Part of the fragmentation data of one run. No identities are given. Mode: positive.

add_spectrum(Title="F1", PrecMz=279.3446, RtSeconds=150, data=[(252.0414, 100), (120.0827, 86), (231.0612, 84), (243.1141, 84), (231.0340, 82), (241.1329, 80), (231.2094, 76), (163.0708, 75), (200.0249, 75), (277.1032, 59)])

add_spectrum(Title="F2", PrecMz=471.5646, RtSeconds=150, data=[(218.9142, 100), (346.9948, 96), (143.9836, 89), (377.0704, 89), (436.1465, 89), (359.0455, 87), (437.2233, 80), (444.1350, 78), (143.0494, 76), (184.0926, 74)])

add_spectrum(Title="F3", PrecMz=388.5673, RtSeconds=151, data=[(371.2249, 100), (207.1370, 65), (261.2998, 34), (353.2073, 32), (134.0951, 31), (150.0985, 30), (244.9662, 30), (273.0052, 30), (370.7459, 30), (225.1510, 29)])

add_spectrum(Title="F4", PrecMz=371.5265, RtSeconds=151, data=[(177.1112, 100), (278.0742, 79), (174.1120, 71), (93.1173, 70), (133.0866, 68), (135.0991, 68), (198.0741, 68), (239.1504, 67), (369.1272, 67), (327.1949, 65)])

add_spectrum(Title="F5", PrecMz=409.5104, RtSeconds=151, data=[(364.0916, 100), (322.0093, 89), (345.0961, 80), (175.1794, 77), (174.0700, 76), (280.0516, 76), (328.1140, 76), (371.1980, 76), (179.0795, 73), (331.1481, 73)])

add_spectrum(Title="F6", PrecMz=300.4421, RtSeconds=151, data=[(257.2399, 100), (281.1180, 95), (193.1355, 93), (227.1015, 93), (234.1833, 87), (219.0377, 80), (97.1002, 78), (211.1630, 76), (281.2514, 76), (236.0593, 73)])

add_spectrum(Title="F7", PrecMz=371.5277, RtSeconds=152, data=[(133.0866, 100), (354.2135, 77), (327.1970, 75), (309.1770, 65), (177.1181, 62), (197.0617, 61), (207.9747, 56), (305.0352, 55), (307.0921, 54), (325.0937, 54)])

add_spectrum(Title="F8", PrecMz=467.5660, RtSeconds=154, data=[(140.0644, 100), (376.0852, 98), (155.0770, 94), (150.0594, 90), (225.1089, 84), (363.1199, 84), (429.2224, 84), (108.9128, 80), (195.0976, 75), (282.8080, 75)])

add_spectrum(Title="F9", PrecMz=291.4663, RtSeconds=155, data=[(160.1342, 100), (158.1192, 47), (227.0682, 44), (175.9621, 43), (219.1728, 42), (233.0700, 42), (129.0136, 41), (251.0848, 40), (235.0606, 38), (186.9292, 37)])

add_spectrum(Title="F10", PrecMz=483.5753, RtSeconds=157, data=[(433.1806, 100), (192.0390, 98), (317.1931, 86), (177.0324, 84), (370.0827, 84), (283.0888, 83), (170.0640, 76), (202.8422, 73), (315.1201, 73), (237.0962, 70)])

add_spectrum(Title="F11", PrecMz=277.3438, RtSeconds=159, data=[(231.1144, 100), (233.0852, 62), (186.0951, 59), (260.1013, 56), (261.0358, 54), (232.1082, 53), (259.1005, 49), (240.1078, 48), (228.0225, 46), (257.2560, 46)])

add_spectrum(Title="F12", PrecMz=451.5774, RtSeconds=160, data=[(351.9850, 100), (115.0616, 92), (153.0939, 87), (237.0992, 79), (147.0453, 77), (246.9250, 77), (393.2206, 72), (402.2581, 70), (296.1734, 69), (181.0534, 66)])

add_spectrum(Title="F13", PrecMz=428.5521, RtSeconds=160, data=[(415.2515, 100), (397.9529, 42), (426.2185, 39), (425.8531, 38), (133.0854, 38), (426.9664, 38), (348.1028, 37), (184.0737, 36), (358.8522, 36), (104.1047, 34)])

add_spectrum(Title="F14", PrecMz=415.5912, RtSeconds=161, data=[(177.1117, 100), (175.0945, 97), (218.9632, 90), (372.9773, 90), (209.0887, 76), (354.0140, 76), (239.1373, 73), (277.0954, 73), (268.1674, 71), (211.1420, 68)])

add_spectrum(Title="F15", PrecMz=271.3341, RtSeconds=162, data=[(186.9887, 100), (269.1099, 87), (268.7249, 84), (177.9917, 81), (137.1295, 79), (209.1176, 74), (195.0944, 69), (233.0726, 66), (212.9991, 63), (171.8299, 61)])

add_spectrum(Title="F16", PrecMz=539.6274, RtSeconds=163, data=[(302.9290, 100), (134.9808, 91), (253.0615, 83), (399.1082, 78), (498.1982, 78), (293.1648, 76), (430.9048, 76), (444.2213, 73), (151.1504, 71), (410.0966, 70)])

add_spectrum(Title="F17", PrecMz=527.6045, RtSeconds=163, data=[(91.0591, 100), (246.1220, 98), (393.2122, 88), (455.1392, 88), (180.0839, 84), (470.9266, 82), (282.0818, 80), (283.1561, 77), (456.8597, 77), (325.0929, 73)])

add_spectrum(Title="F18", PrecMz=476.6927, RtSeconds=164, data=[(459.2794, 100), (177.1120, 35), (133.0838, 20), (475.1327, 16), (380.0729, 14), (460.2731, 13), (266.1679, 12), (272.1538, 12), (219.1313, 11), (193.0354, 11)])

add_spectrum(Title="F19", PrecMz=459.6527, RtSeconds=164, data=[(133.0862, 100), (177.1104, 83), (209.0919, 67), (446.1651, 66), (252.0658, 64), (231.0544, 60), (283.1992, 57), (309.2009, 55), (415.2509, 55), (194.1260, 52)])

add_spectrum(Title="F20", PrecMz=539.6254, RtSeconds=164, data=[(181.0479, 100), (491.0663, 85), (474.4651, 84), (507.5046, 84), (257.1384, 82), (290.9382, 82), (111.0700, 80), (197.0557, 80), (199.0660, 78), (284.1609, 75)])

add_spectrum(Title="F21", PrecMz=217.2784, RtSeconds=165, data=[(193.0023, 100), (115.0573, 96), (128.9864, 94), (161.8202, 90), (125.1161, 75), (159.1061, 75), (164.0880, 73), (213.7665, 69), (174.9947, 65), (112.0302, 56)])

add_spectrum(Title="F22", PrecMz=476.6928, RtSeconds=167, data=[(459.2800, 100), (133.0831, 28), (460.2809, 28), (297.1518, 22), (459.3444, 18), (371.2191, 17), (265.1725, 17), (137.0272, 16), (211.0744, 14), (134.1017, 14)])

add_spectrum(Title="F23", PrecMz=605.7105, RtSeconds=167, data=[(249.1087, 100), (188.8461, 77), (520.9301, 72), (189.0566, 70), (543.2130, 67), (367.0310, 62), (519.9316, 59), (190.0564, 57), (561.1877, 57), (430.1416, 56)])

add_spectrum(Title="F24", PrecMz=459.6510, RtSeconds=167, data=[(133.0843, 100), (354.2167, 80), (275.0694, 54), (284.1676, 54), (236.0038, 53), (369.0920, 53), (280.1675, 51), (134.0902, 50), (141.0667, 50), (320.0979, 50)])

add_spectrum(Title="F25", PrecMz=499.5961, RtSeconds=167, data=[(452.6516, 100), (373.1084, 96), (296.1498, 93), (153.0573, 89), (410.1494, 89), (302.1265, 83), (258.0485, 81), (325.2116, 81), (497.1735, 76), (321.1381, 74)])

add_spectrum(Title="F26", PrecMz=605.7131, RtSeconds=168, data=[(431.2686, 100), (520.2808, 95), (262.1036, 89), (523.5941, 85), (124.0392, 82), (411.1893, 82), (354.1641, 80), (204.0708, 75), (279.1327, 75), (542.6889, 75)])

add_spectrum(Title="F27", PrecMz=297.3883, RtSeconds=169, data=[(279.1360, 100), (267.0839, 90), (199.1586, 54), (182.0302, 46), (185.0931, 46), (257.2433, 46), (211.0872, 45), (258.2529, 45), (280.1374, 45), (201.1259, 44)])

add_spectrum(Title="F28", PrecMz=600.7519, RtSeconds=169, data=[(249.1115, 100), (267.1194, 68), (550.4749, 51), (231.1008, 46), (251.8068, 43), (476.1696, 43), (304.0208, 42), (267.1436, 41), (527.1966, 41), (557.1792, 41)])

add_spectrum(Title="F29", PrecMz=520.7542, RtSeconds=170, data=[(503.3086, 100), (519.1519, 33), (219.0998, 28), (265.1627, 22), (169.0692, 21), (132.1026, 21), (143.8829, 20), (237.1145, 18), (223.1578, 18), (428.8181, 17)])

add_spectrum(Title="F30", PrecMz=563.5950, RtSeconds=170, data=[(158.9932, 100), (278.0934, 95), (238.9838, 88), (258.1955, 86), (302.9119, 80), (503.2949, 80), (485.0845, 78), (317.1327, 75), (350.1732, 75), (181.0438, 73)])

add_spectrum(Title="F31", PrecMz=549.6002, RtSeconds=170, data=[(546.5425, 100), (294.0446, 89), (358.1214, 86), (415.0268, 79), (430.9796, 71), (312.2765, 68), (114.0523, 66), (219.1638, 66), (377.2083, 66), (444.0582, 66)])

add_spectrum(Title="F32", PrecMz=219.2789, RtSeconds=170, data=[(201.0893, 100), (158.0690, 67), (217.1030, 66), (157.0626, 43), (105.1383, 42), (112.0260, 42), (128.0607, 41), (166.1075, 40), (177.0085, 37), (112.9883, 36)])

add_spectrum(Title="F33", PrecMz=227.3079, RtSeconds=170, data=[(200.9680, 100), (169.0588, 73), (157.9932, 72), (96.0540, 67), (153.0878, 66), (145.0019, 63), (209.1178, 63), (225.0758, 63), (186.9562, 61), (209.1581, 58)])

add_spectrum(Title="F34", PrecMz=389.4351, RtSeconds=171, data=[(387.1390, 100), (329.0977, 64), (376.1465, 64), (173.0736, 60), (136.8968, 56), (177.1726, 56), (233.1153, 56), (299.0085, 54), (244.9936, 53), (149.0239, 51)])

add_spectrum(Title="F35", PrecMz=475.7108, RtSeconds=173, data=[(224.1156, 100), (248.0045, 100), (446.6609, 100), (325.2006, 95), (335.0977, 84), (227.0858, 80), (257.1447, 80), (263.1062, 80), (429.1805, 80), (469.4083, 80)])

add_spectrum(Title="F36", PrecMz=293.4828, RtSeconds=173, data=[(160.1329, 100), (221.9705, 27), (151.0135, 26), (248.9861, 26), (275.1517, 26), (173.1128, 24), (279.1393, 22), (202.1004, 22), (257.9971, 22), (273.2196, 22)])

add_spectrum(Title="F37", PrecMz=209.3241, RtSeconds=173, data=[(159.0408, 100), (161.0568, 84), (167.9921, 82), (125.0515, 78), (195.1195, 71), (207.0913, 71), (170.9757, 65), (125.9809, 62), (135.1103, 56), (107.0521, 51)])

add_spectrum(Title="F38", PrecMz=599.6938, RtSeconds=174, data=[(415.2131, 100), (127.0394, 67), (389.1007, 66), (509.8466, 66), (180.0865, 65), (469.6714, 65), (195.1418, 64), (443.0692, 62), (239.0883, 59), (251.0907, 56)])

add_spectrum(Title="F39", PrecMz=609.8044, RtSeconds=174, data=[(608.2456, 100), (607.2324, 77), (151.0380, 73), (498.9404, 66), (195.9124, 62), (322.1620, 58), (277.0758, 56), (125.0560, 55), (199.1052, 52), (246.0971, 52)])

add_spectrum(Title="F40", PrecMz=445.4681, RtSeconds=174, data=[(307.1055, 100), (387.2545, 90), (423.2007, 89), (302.9773, 86), (244.9718, 75), (243.1629, 71), (221.0438, 68), (180.0787, 67), (311.0858, 67), (392.9994, 65)])

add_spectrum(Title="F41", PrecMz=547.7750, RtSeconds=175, data=[(177.1114, 100), (546.1880, 77), (221.1369, 72), (309.1848, 63), (291.1182, 53), (528.3167, 48), (133.0874, 40), (546.2404, 39), (441.2691, 38), (321.1880, 37)])

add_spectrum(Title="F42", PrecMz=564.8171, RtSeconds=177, data=[(547.3297, 100), (548.3336, 36), (221.1383, 23), (133.0837, 21), (177.1127, 17), (265.1596, 15), (267.0187, 13), (461.1517, 13), (397.2435, 13), (485.0183, 13)])

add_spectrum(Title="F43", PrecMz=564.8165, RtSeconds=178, data=[(548.3411, 100), (547.3336, 97), (309.1901, 65), (369.0916, 57), (380.0570, 50), (412.1012, 50), (109.0621, 50), (549.3420, 50), (562.1756, 49), (563.1606, 49)])

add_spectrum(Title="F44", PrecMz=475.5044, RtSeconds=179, data=[(466.0435, 100), (207.0570, 98), (415.2574, 92), (397.1431, 85), (307.1157, 77), (297.1431, 68), (415.0750, 68), (402.1184, 66), (219.0693, 64), (324.9068, 64)])

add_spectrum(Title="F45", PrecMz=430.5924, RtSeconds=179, data=[(123.1146, 100), (216.1211, 68), (133.9611, 61), (145.1119, 61), (356.0533, 58), (351.0706, 57), (181.0516, 55), (159.0662, 50), (165.9919, 50), (144.0666, 48)])

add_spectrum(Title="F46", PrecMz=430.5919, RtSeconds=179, data=[(216.1169, 100), (173.1051, 41), (388.6616, 39), (309.0822, 39), (206.0024, 38), (173.0763, 36), (158.9407, 34), (428.9666, 34), (102.0888, 32), (199.0717, 32)])

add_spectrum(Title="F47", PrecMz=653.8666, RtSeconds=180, data=[(137.0622, 100), (644.3732, 90), (327.0692, 85), (337.1698, 85), (181.0493, 75), (369.2183, 75), (536.3125, 74), (267.1752, 69), (173.1208, 66), (191.0698, 66)])

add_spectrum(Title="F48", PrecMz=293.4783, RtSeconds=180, data=[(160.1362, 100), (202.8621, 38), (148.8602, 30), (271.1014, 28), (189.0458, 27), (109.0685, 26), (133.0854, 26), (226.0170, 26), (142.1178, 25), (200.1032, 25)])

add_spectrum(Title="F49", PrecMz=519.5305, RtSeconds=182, data=[(359.3573, 100), (430.4676, 94), (251.1318, 81), (153.0495, 73), (177.9945, 71), (310.0271, 71), (271.0555, 68), (331.2487, 68), (459.3000, 67), (486.1937, 67)])

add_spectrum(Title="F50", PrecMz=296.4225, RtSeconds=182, data=[(177.1103, 100), (134.0902, 61), (133.0867, 60), (240.2410, 53), (210.9948, 49), (185.9837, 48), (272.0061, 47), (155.1013, 45), (221.1395, 45), (160.1266, 43)])

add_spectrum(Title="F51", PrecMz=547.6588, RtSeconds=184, data=[(267.1638, 100), (136.0971, 62), (544.2189, 51), (545.2666, 51), (503.0678, 47), (216.0790, 46), (389.1161, 39), (107.0500, 38), (127.0348, 37), (530.3115, 37)])

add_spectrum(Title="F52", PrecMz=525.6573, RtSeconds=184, data=[(137.0580, 100), (327.1537, 53), (111.0427, 36), (328.1814, 36), (462.1904, 36), (163.0777, 35), (341.2436, 35), (467.9996, 34), (447.1359, 34), (344.9581, 33)])

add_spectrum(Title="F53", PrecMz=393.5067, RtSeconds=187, data=[(391.2146, 100), (317.0899, 97), (348.1650, 95), (288.1283, 90), (371.7144, 89), (285.0937, 85), (113.1003, 80), (355.0368, 80), (299.1080, 74), (153.0617, 72)])

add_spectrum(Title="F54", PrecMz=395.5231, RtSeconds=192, data=[(393.1878, 100), (211.0936, 65), (252.1231, 60), (179.0692, 51), (239.1441, 51), (371.2015, 51), (209.0462, 50), (201.0050, 48), (255.0853, 48), (305.1672, 47)])

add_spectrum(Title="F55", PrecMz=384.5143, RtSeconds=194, data=[(373.7116, 100), (374.2057, 51), (373.2118, 47), (381.7190, 42), (382.2030, 35), (232.1310, 33), (210.1150, 31), (274.0152, 31), (144.0766, 29), (129.8671, 28)])

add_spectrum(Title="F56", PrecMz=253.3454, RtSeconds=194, data=[(218.9287, 100), (219.0994, 78), (243.1108, 78), (251.1638, 73), (167.0167, 64), (239.1442, 64), (170.9892, 54), (251.0346, 52), (211.9789, 51), (219.2084, 46)])

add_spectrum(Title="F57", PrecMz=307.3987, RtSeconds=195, data=[(305.1310, 100), (273.1859, 77), (289.0078, 75), (217.1573, 72), (248.9774, 67), (214.2734, 58), (243.0115, 58), (289.1330, 58), (246.1165, 56), (289.2040, 56)])

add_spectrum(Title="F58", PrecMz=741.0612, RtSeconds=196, data=[(739.4125, 100), (286.1403, 96), (406.2033, 96), (723.7379, 96), (293.0942, 91), (133.0880, 89), (163.0757, 88), (436.9609, 88), (448.2993, 80), (112.0832, 77)])

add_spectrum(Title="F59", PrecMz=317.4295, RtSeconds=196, data=[(107.0495, 100), (141.9924, 52), (128.0642, 45), (301.0975, 39), (291.0746, 38), (248.0178, 36), (209.1183, 35), (291.2002, 35), (149.0305, 34), (95.0585, 33)])

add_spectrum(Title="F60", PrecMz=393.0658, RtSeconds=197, data=[(384.2351, 100), (177.1136, 54), (254.1505, 52), (221.1373, 47), (133.0847, 42), (384.7346, 37), (188.1007, 30), (102.0668, 30), (149.0182, 29), (166.0986, 28)])

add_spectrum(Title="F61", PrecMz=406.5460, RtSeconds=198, data=[(395.7238, 100), (395.2271, 70), (232.1282, 57), (403.7412, 36), (147.0841, 27), (117.9542, 26), (177.1146, 26), (404.1686, 26), (323.1381, 25), (125.1408, 25)])

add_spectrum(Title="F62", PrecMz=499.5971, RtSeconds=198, data=[(281.1577, 100), (471.2429, 97), (137.0786, 91), (408.0414, 90), (444.7508, 88), (129.9622, 83), (211.1194, 83), (338.0949, 79), (169.0513, 72), (453.7449, 72)])

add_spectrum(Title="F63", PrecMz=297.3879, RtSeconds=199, data=[(133.0661, 100), (257.2455, 78), (107.0523, 72), (191.1030, 69), (237.0853, 57), (295.1172, 42), (218.1227, 40), (241.1078, 38), (106.9721, 36), (109.0998, 36)])

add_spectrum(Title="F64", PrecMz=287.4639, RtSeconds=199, data=[(184.1691, 100), (185.1727, 17), (186.1716, 8), (107.0479, 8), (234.0794, 7), (132.9618, 7), (235.0059, 7), (137.0298, 7), (77.8847, 7), (137.0671, 7)])

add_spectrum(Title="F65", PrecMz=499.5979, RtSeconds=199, data=[(459.7572, 100), (325.0975, 98), (207.1006, 96), (163.0757, 92), (267.9631, 90), (96.9375, 88), (339.2118, 88), (449.7831, 88), (151.0408, 86), (273.9888, 84)])

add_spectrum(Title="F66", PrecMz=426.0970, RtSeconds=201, data=[(417.2477, 100), (414.7631, 59), (418.2372, 58), (417.7403, 51), (371.0754, 36), (396.1303, 35), (232.1268, 34), (406.7489, 33), (417.3047, 33), (423.2224, 32)])

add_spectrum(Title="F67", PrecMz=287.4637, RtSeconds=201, data=[(184.1692, 100), (168.9454, 23), (227.9688, 21), (126.9837, 20), (231.0943, 19), (198.0545, 19), (285.1552, 19), (243.2288, 18), (268.2662, 18), (212.1036, 17)])

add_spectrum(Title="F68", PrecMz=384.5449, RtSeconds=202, data=[(314.1963, 100), (325.0869, 100), (246.0791, 96), (194.1210, 93), (269.1010, 93), (279.0970, 91), (126.0573, 87), (241.7944, 87), (300.1594, 76), (223.1762, 71)])

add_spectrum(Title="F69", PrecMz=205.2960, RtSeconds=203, data=[(127.8661, 100), (178.1329, 88), (189.0925, 83), (138.9671, 82), (129.1426, 65), (107.9579, 55), (179.1326, 55), (157.0230, 53), (178.1157, 47), (88.9681, 44)])

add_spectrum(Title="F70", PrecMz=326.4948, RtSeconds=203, data=[(285.2814, 100), (286.2815, 57), (273.3437, 36), (161.0976, 34), (258.0713, 32), (281.1245, 32), (252.2085, 29), (229.0061, 29), (308.1879, 27), (165.1246, 27)])

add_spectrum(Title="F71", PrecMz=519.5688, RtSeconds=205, data=[(193.0497, 100), (481.3376, 100), (403.0656, 95), (209.0578, 93), (368.1569, 93), (247.0380, 85), (296.1914, 85), (179.0581, 84), (504.3508, 82), (350.1739, 78)])

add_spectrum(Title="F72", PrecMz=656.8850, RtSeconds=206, data=[(181.0487, 100), (653.3300, 77), (655.3498, 63), (145.0357, 60), (653.9593, 55), (345.1070, 54), (633.3469, 54), (374.1474, 51), (426.1124, 50), (547.9724, 49)])

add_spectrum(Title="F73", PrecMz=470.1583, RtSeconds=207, data=[(461.2638, 100), (467.8077, 61), (461.7659, 49), (467.2946, 41), (467.2577, 36), (468.2559, 35), (458.7917, 34), (459.2964, 33), (450.7711, 29), (255.1427, 29)])

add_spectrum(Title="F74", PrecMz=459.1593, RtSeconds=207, data=[(133.0840, 100), (274.1733, 85), (298.1660, 72), (210.1120, 71), (457.1427, 62), (255.1416, 52), (457.2313, 47), (295.6851, 44), (328.0780, 42), (162.0713, 42)])

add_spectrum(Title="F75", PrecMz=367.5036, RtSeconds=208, data=[(309.1676, 100), (107.0606, 96), (365.2207, 80), (262.0913, 77), (293.1860, 77), (241.0492, 74), (365.1870, 72), (117.0678, 71), (209.1181, 67), (321.0923, 63)])

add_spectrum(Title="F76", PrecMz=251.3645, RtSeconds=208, data=[(194.9560, 100), (114.9956, 96), (109.1040, 73), (173.1001, 73), (175.1398, 73), (220.1725, 73), (235.1614, 71), (143.0801, 70), (187.9889, 68), (171.0957, 66)])

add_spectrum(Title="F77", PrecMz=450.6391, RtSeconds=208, data=[(340.9029, 100), (429.6720, 94), (444.1260, 91), (237.0567, 88), (243.1479, 86), (411.1498, 80), (168.1034, 77), (337.1154, 71), (365.2006, 71), (265.1761, 69)])

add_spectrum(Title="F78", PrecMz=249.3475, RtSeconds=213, data=[(142.0064, 100), (243.0547, 87), (207.1205, 82), (183.0329, 71), (202.0809, 69), (191.9399, 58), (164.9175, 55), (247.1316, 52), (198.7772, 48), (206.9258, 48)])

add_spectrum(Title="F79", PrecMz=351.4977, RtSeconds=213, data=[(293.1283, 100), (141.0715, 97), (318.1790, 84), (181.0895, 78), (299.0811, 72), (176.9663, 69), (277.1158, 63), (293.0938, 63), (99.0861, 60), (208.9483, 60)])

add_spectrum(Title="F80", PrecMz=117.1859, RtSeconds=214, data=[(110.9738, 100)])

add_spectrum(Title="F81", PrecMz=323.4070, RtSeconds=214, data=[(285.2768, 100), (321.1618, 87), (293.1350, 77), (141.0906, 69), (262.3136, 69), (177.0856, 64), (188.1253, 63), (305.1360, 57), (171.1036, 56), (308.9846, 55)])

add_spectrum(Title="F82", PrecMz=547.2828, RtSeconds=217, data=[(339.7140, 100), (221.1390, 82), (538.3245, 75), (252.1612, 69), (544.0120, 67), (136.0744, 66), (253.9175, 65), (298.1663, 65), (547.2789, 64), (320.1769, 60)])

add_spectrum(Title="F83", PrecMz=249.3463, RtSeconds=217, data=[(247.1301, 100), (211.0907, 98), (203.0864, 94), (230.1034, 87), (247.1788, 81), (233.1189, 74), (128.9844, 66), (205.0844, 57), (230.9461, 55), (233.0794, 49)])

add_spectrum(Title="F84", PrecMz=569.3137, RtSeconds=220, data=[(177.1093, 100), (133.0849, 89), (526.5148, 83), (385.6673, 75), (567.3123, 74), (569.3073, 74), (243.1478, 67), (188.0952, 65), (364.2012, 64), (175.1107, 59)])

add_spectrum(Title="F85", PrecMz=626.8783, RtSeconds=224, data=[(626.8753, 100), (287.1809, 45), (243.1510, 43), (528.7015, 30), (570.8345, 29), (163.0756, 27), (408.9100, 27), (177.1116, 26), (615.3472, 26), (102.0628, 25)])

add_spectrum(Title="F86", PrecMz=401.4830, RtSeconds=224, data=[(383.1483, 100), (331.1098, 46), (218.0824, 38), (102.0708, 32), (167.0680, 32), (327.1128, 31), (330.1219, 30), (206.0757, 29), (233.0853, 29), (357.0836, 28)])

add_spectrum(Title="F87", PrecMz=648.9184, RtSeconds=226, data=[(337.1392, 100), (647.3124, 58), (647.3690, 50), (417.0880, 50), (637.3820, 49), (265.1658, 48), (645.8751, 48), (133.0867, 46), (356.2637, 45), (538.3271, 45)])

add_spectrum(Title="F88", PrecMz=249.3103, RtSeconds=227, data=[(127.0931, 100), (174.9999, 94), (232.0745, 86), (192.0168, 80), (210.1431, 76), (177.0243, 74), (152.0592, 73), (162.0556, 61), (208.0029, 57), (247.1155, 51)])

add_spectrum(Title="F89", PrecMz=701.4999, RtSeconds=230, data=[(343.1018, 100), (133.0900, 81), (251.0877, 80), (641.2810, 78), (698.2042, 77), (166.0562, 70), (220.0571, 70), (419.1507, 70), (115.0488, 68), (329.0978, 65)])

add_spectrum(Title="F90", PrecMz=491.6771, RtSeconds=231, data=[(221.1344, 100), (489.2645, 63), (265.1653, 59), (133.0867, 57), (254.1417, 47), (309.1717, 45), (483.9527, 45), (155.0994, 42), (232.1262, 41), (488.3105, 41)])

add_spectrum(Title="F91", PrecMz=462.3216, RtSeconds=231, data=[(177.1144, 100), (375.6760, 100), (199.1250, 97), (450.2338, 92), (124.0792, 85), (221.1356, 85), (349.2097, 85), (199.1531, 83), (243.1454, 82), (415.2579, 80)])

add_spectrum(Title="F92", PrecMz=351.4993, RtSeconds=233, data=[(349.1976, 100), (211.1341, 50), (318.1750, 48), (181.0839, 47), (335.1961, 47), (267.1620, 44), (122.9890, 39), (221.0379, 39), (312.0374, 39), (311.1454, 38)])

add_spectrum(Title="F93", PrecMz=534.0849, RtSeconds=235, data=[(532.0072, 100), (434.9664, 62), (379.1469, 59), (380.9115, 59), (321.2132, 56), (488.0427, 56), (532.3314, 56), (176.1574, 55), (178.1130, 55), (191.1056, 55)])

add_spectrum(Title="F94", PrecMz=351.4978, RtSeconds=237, data=[(349.1624, 100), (291.1284, 55), (158.0715, 51), (303.0714, 48), (195.1003, 47), (349.1997, 45), (333.9083, 43), (290.2025, 42), (119.0803, 40), (315.1414, 39)])

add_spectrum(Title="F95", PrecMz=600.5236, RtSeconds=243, data=[(241.1351, 100), (243.1518, 100), (529.3271, 97), (566.3454, 97), (331.1941, 95), (405.2403, 93), (598.0337, 93), (221.1337, 92), (190.1193, 87), (314.8550, 87)])

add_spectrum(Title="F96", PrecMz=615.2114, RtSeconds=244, data=[(301.8428, 100), (563.1402, 96), (613.3699, 87), (102.0656, 86), (608.6672, 84), (613.3215, 84), (541.7346, 83), (207.1211, 80), (225.1145, 80), (552.6661, 80)])

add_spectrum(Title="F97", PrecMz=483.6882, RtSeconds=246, data=[(243.1472, 100), (221.1355, 97), (133.0898, 70), (222.1453, 70), (212.1318, 67), (340.2080, 67), (467.2769, 67), (287.1801, 65), (116.0730, 63), (224.0500, 63)])

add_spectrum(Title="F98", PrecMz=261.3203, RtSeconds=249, data=[(143.9904, 100), (227.0021, 62), (165.9998, 60), (209.1294, 58), (179.0179, 53), (259.0818, 51), (189.0704, 49), (197.1285, 43), (174.9681, 42), (145.0259, 36)])

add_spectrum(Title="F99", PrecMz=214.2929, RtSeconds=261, data=[(128.9888, 100), (160.0840, 93), (157.8816, 88), (154.0950, 78), (174.9870, 77), (139.9985, 72)])

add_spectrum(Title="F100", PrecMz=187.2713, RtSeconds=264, data=[(185.1033, 100), (145.9355, 89), (151.0481, 82), (171.1062, 82), (129.9532, 71), (141.9591, 70), (142.9778, 68), (163.1239, 68), (185.0491, 68), (127.0867, 66)])

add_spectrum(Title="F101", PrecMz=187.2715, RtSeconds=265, data=[(145.1054, 100), (156.0645, 44), (117.0031, 41), (168.1470, 40), (170.1003, 37), (116.9644, 36), (171.1346, 36), (175.1212, 34), (115.9682, 34), (160.0637, 34)])

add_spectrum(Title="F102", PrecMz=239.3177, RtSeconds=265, data=[(219.7651, 100), (193.1268, 98), (163.0780, 96), (140.1326, 94), (159.1188, 88), (208.1035, 85), (194.0790, 83), (205.1666, 81), (150.0983, 71), (203.1626, 67)])

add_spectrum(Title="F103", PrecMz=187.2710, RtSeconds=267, data=[(141.9850, 100), (145.1097, 92), (127.0921, 80), (115.9660, 66), (105.0690, 61), (145.9233, 56), (171.0851, 49), (133.0992, 31)])

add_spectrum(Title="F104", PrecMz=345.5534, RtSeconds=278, data=[(226.2156, 100), (227.2193, 17), (251.1996, 13), (327.2712, 11), (157.0081, 11), (228.0224, 11), (296.1744, 11), (326.2412, 11), (287.2181, 10), (313.1426, 10)])

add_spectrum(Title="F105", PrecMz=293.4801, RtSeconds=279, data=[(160.1314, 100), (273.2201, 91), (183.1003, 66), (250.0361, 65), (235.0514, 62), (96.0814, 58), (221.0352, 58), (124.1125, 57), (212.9008, 55), (271.1147, 53)])

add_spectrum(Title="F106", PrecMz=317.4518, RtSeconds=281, data=[(315.2245, 100), (281.1755, 85), (160.0438, 50), (135.1198, 47), (315.1147, 45), (172.1487, 44), (282.1862, 42), (299.1776, 40), (315.2795, 40), (160.0891, 37)])

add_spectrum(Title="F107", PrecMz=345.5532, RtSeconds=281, data=[(226.2144, 100), (343.2057, 77), (227.2279, 30), (281.9156, 26), (287.2079, 26), (280.9910, 25), (317.1722, 23), (182.0762, 22), (309.1980, 22), (253.0843, 21)])

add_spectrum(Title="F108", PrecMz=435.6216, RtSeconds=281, data=[(433.2614, 100), (105.0732, 73), (136.0047, 69), (241.9550, 69), (301.1491, 65), (246.1320, 60), (212.9880, 56), (343.2079, 53), (301.0249, 52), (271.1640, 51)])

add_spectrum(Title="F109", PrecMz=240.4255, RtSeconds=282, data=[(198.1047, 100), (217.1281, 85), (237.1516, 78), (140.0574, 76), (200.2582, 74), (133.0833, 72), (189.0910, 71), (203.1401, 68), (216.1001, 59), (195.0866, 50)])

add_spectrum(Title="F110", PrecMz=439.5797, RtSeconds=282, data=[(254.1520, 100), (125.0985, 84), (437.6844, 81), (340.9873, 75), (425.2708, 75), (177.1094, 69), (245.1373, 69), (295.1514, 66), (142.0729, 64), (163.1061, 61)])

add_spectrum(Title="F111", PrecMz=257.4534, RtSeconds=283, data=[(230.1575, 100), (81.9012, 81), (237.1485, 81), (212.0020, 75), (192.9971, 73), (197.1510, 72), (255.1965, 67), (213.1738, 64), (236.9280, 63), (162.1167, 58)])

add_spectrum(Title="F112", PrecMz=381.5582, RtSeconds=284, data=[(141.0621, 100), (226.0693, 92), (335.1564, 92), (166.8494, 88), (181.1859, 84), (266.9184, 84), (379.2360, 82), (193.1241, 78), (374.1431, 72), (205.1553, 58)])

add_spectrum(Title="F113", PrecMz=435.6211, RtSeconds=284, data=[(241.2374, 100), (345.2286, 96), (287.1199, 85), (199.8529, 84), (245.1371, 78), (417.2511, 78), (301.9158, 76), (309.2047, 76), (278.1700, 71), (341.1671, 69)])

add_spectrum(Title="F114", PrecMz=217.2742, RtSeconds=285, data=[(209.2072, 100), (177.0352, 30), (176.9346, 26), (120.9896, 23)])

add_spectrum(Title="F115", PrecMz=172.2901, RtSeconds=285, data=[(101.0863, 100), (128.1114, 97), (125.1296, 86), (147.0430, 86), (114.0907, 79), (126.0973, 70), (130.0080, 67), (131.9793, 67), (130.0348, 61), (132.0022, 61)])

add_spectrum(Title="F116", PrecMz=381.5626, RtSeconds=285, data=[(309.1418, 100), (379.2149, 92), (261.2351, 85), (303.9762, 71), (184.1165, 69), (365.2802, 69), (295.1513, 65), (223.1046, 63), (139.1078, 60), (349.2175, 60)])

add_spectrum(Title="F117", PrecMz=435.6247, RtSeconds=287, data=[(433.2531, 100), (230.1393, 67), (245.9883, 63), (401.2501, 60), (277.0265, 58), (420.3047, 57), (434.1247, 56), (232.8089, 54), (289.2985, 52), (323.0379, 51)])

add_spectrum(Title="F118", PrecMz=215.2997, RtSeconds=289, data=[(105.0568, 100), (113.0582, 92), (172.0990, 87), (196.9750, 83), (197.1509, 68), (152.1232, 47), (174.9870, 47), (140.9322, 21)])

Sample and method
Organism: Homo sapiens
Acquired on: maXis
Preparation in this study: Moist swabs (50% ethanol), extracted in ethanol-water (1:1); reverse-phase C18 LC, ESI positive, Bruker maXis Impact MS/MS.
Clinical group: healthy
Material: skin swab
Method: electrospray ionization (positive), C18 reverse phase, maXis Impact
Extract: ethanol-water (1:1)
Project: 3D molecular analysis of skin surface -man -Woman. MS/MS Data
